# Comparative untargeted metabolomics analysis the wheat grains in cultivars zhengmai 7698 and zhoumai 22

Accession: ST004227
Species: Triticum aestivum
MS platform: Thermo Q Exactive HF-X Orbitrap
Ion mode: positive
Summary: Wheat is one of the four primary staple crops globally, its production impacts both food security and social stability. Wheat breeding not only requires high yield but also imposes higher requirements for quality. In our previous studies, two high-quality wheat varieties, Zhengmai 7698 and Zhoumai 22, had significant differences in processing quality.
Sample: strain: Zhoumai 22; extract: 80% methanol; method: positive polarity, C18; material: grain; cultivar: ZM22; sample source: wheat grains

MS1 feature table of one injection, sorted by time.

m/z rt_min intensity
451.355 11.72 6.3e6
149.047 11.72 6.3e6
362.886 11.72 6.3e6
249.101 11.72 5.6e6
480.729 11.72 4.4e6
282.963 11.73 1.6e7
116.981 11.73 1.6e7
163.028 11.73 1.5e7
118.990 11.73 1.4e7
149.029 11.73 7.5e6
148.980 11.73 7.4e6
116.996 11.73 6.2e6
875.493 11.73 5.0e6
219.054 11.73 3.7e6
248.948 11.74 7.7e6
265.958 11.74 5.2e6
250.975 11.74 5.1e6
392.915 11.74 3.8e6
394.912 11.75 1.6e7
649.501 11.75 1.1e7
125.986 11.75 7.7e6
107.000 11.75 5.0e6
395.367 11.75 4.2e6
873.480 11.76 2.2e7
344.876 11.76 1.9e7
118.982 11.76 1.5e7
168.031 11.76 1.4e7
653.453 11.76 9.8e6
139.025 11.76 4.4e6
232.928 11.77 2.4e7
116.991 11.77 1.8e7
116.978 11.77 8.0e6
575.504 11.77 5.5e6
586.175 11.77 4.0e6
163.064 11.77 3.7e6
521.196 11.78 1.8e7
148.978 11.78 8.3e6
563.173 11.78 6.7e6
116.963 11.78 6.5e6
378.895 11.78 5.7e6
874.484 11.79 1.3e7
433.344 11.79 8.3e6
490.806 11.79 7.3e6
218.949 11.79 6.5e6
464.203 11.79 4.3e6
522.832 11.79 4.1e6
481.677 11.79 4.1e6
411.362 11.79 3.9e6
471.727 11.79 3.7e6
122.975 11.80 1.4e7
439.701 11.80 5.3e6
117.009 11.80 5.2e6
544.199 11.80 4.8e6
529.183 11.80 4.1e6
456.217 11.80 4.0e6
149.022 11.81 1.7e7
116.992 11.81 9.4e6
149.045 11.81 7.0e6
430.707 11.81 4.2e6
148.980 11.82 6.3e6
117.010 11.82 5.0e6
221.651 11.82 3.7e6
260.921 11.83 1.1e7
149.023 11.83 7.2e6
116.963 11.83 5.6e6
118.990 11.84 1.1e7
263.920 11.84 8.0e6
366.874 11.86 3.9e6
214.990 11.87 2.0e7
344.948 11.87 9.4e6
233.001 11.87 4.5e6
312.922 11.87 4.2e6
252.888 11.87 4.2e6
398.899 11.87 3.9e6
268.941 11.88 1.5e7
284.914 11.88 1.4e7
247.017 11.88 1.2e7
138.983 11.88 1.0e7
154.956 11.88 9.9e6
166.003 11.88 7.2e6
236.915 11.88 6.3e6
270.938 11.88 5.2e6
295.960 11.88 5.2e6
286.911 11.88 4.8e6
171.010 11.88 4.7e6
149.005 11.94 1.6e7
116.981 11.94 1.2e7
116.994 11.95 5.7e6
